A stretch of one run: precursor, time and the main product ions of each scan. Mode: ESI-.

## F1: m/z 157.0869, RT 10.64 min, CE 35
strong (>30%): 59.014

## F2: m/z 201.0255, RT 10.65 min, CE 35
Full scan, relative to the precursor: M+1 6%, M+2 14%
strong (>30%): 59.014
medium (5-30%): 122.145 130.894 151.811

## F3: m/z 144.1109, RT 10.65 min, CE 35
strong (>30%): 56.922 89.039 90.986 101.872 106.956 136.115

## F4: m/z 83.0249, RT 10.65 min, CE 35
strong (>30%): 79.954 83.025

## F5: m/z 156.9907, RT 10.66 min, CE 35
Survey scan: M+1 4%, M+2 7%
strong (>30%): 59.014

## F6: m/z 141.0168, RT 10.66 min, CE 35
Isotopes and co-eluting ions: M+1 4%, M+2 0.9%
strong (>30%): 59.014

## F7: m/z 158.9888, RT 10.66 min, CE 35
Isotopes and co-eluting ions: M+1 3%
strong (>30%): 59.014
medium (5-30%): 61.018
weak (<5%): 60.017 60.993

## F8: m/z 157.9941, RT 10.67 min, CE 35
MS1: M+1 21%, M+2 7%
strong (>30%): 59.014 60.017
weak (<5%): 88.100

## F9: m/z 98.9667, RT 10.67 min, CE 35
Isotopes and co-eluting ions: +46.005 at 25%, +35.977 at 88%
strong (>30%): 59.013 60.993
medium (5-30%): 58.242 62.714 67.106 80.458 88.893

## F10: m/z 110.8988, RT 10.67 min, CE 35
strong (>30%): 50.713 53.321 54.587 55.475 87.085 89.151

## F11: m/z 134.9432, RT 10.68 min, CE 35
strong (>30%): 59.013 65.927 68.093 94.104

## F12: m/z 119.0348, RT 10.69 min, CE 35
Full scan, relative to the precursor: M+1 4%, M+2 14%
strong (>30%): 59.014

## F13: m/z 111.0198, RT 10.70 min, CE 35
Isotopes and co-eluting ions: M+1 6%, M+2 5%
strong (>30%): 54.383 60.463 73.220 82.274 92.245 92.789 93.582 111.019

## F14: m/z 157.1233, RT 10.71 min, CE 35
strong (>30%): 59.014

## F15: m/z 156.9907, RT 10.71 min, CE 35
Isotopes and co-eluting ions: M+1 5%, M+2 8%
strong (>30%): 59.014

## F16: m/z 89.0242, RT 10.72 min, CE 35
strong (>30%): 62.718 70.776 74.033 86.732 89.024
medium (5-30%): 85.457

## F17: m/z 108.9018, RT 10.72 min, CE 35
strong (>30%): 51.034 51.046 51.079 66.890 87.999

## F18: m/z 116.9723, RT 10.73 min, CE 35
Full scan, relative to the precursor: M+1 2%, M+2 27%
strong (>30%): 59.013 61.735 68.218 73.029 99.566
medium (5-30%): 96.963

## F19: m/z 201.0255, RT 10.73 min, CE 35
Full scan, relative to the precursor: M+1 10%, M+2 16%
strong (>30%): 59.013
medium (5-30%): 52.734 63.534 71.402 87.308 87.749 105.855 186.168

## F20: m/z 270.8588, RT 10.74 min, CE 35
strong (>30%): 59.013 80.055 231.824 242.967

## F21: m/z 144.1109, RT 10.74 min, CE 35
strong (>30%): 52.908 61.988 95.117 120.981

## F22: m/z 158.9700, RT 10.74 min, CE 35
strong (>30%): 59.014
weak (<5%): 61.018

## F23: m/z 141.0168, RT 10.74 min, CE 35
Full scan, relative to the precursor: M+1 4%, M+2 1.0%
strong (>30%): 59.014

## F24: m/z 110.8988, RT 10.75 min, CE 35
strong (>30%): 50.587 53.096 56.103 72.518 72.808 96.681

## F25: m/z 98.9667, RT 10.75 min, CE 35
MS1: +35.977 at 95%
strong (>30%): 59.013 60.993
medium (5-30%): 54.809 63.332 70.782 71.216 77.367 77.658

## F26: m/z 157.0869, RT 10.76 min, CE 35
strong (>30%): 59.014

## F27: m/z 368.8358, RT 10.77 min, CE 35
strong (>30%): 59.013 72.032 81.969 112.841 116.972 122.034 132.946 281.141

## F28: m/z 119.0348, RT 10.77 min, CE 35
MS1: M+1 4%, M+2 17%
strong (>30%): 59.014

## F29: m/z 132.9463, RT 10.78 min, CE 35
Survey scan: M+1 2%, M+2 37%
strong (>30%): 59.014 115.003
medium (5-30%): 51.504 62.809 71.013 71.870 83.479 90.184 91.219 95.739

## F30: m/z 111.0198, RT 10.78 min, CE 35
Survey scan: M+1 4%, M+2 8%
strong (>30%): 56.185 64.776 73.118 79.156 80.180 86.814 92.839 100.671 103.506 111.019

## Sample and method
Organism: Vibrio cholerae
Acquired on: Thermo Fusion Orbitrap
Run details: material: bacterial cells; strain: N16961 background; method: hilic neg; sample source: Bacterial origin; factor: mutanat
Study: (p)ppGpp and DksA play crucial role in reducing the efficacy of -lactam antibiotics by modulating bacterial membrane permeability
